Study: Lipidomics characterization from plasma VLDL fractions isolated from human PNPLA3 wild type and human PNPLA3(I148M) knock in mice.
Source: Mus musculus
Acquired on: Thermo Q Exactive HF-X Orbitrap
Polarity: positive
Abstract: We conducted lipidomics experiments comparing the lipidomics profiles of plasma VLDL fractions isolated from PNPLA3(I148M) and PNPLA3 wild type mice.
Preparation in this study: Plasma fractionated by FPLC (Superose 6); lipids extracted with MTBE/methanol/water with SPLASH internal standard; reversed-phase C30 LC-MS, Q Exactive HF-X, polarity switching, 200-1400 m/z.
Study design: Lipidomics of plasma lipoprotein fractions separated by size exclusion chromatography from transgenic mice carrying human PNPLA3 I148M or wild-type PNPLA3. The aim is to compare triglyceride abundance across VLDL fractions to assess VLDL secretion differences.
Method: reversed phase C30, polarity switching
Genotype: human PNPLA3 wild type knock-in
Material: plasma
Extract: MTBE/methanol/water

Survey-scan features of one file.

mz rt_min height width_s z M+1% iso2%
669.628 24.34 1.7e5 20 - - -
305.157 24.34 1.6e5 9 - - -
765.720 24.36 1.7e5 35 - - -
746.661 24.37 2.0e5 11 - - -
1127.125 24.37 1.7e5 33 - - -
209.165 24.37 1.7e5 23 - - -
549.538 24.37 1.6e5 21 - - -
335.978 24.37 1.5e5 13 - - -
993.068 24.37 1.5e5 7 - - -
547.289 24.37 1.4e5 14 - - -
533.541 24.37 1.4e5 15 - - -
364.305 24.37 1.3e5 8 - - -
381.150 24.39 3.0e5 181 - - -
705.591 24.39 2.9e5 142 - - -
360.324 24.39 2.4e5 141 - - -
571.461 24.39 2.0e5 25 - - -
420.332 24.39 1.6e5 11 - - -
252.181 24.39 1.5e5 13 - - -
584.474 24.39 1.4e5 7 - - -
293.197 24.39 1.3e5 5 - - -
524.367 24.40 2.1e5 36 - - -
225.085 24.40 1.0e5 6 - - -
453.325 24.41 1.7e5 11 - - -
440.314 24.41 1.3e5 11 - - -
392.288 24.41 1.1e5 4 - - -
218.108 24.43 1.6e5 17 - - -
325.235 24.43 1.6e5 11 - - -
275.147 24.43 1.4e5 9 - - -
225.207 24.43 1.4e5 6 - - -
329.245 24.44 1.2e5 10 - - -
453.398 24.46 1.6e5 48 - - -
1043.030 24.46 1.5e5 14 - - -
276.157 24.46 1.3e5 6 - - -
279.158 24.47 1.6e5 21 - - -
310.112 24.47 1.5e5 11 - - -
216.146 24.47 1.4e5 17 - - -
446.342 24.47 1.3e5 9 - - -
327.300 24.47 1.3e5 11 - - -
294.155 24.49 1.9e5 37 - - -
211.144 24.49 1.7e5 17 - - -
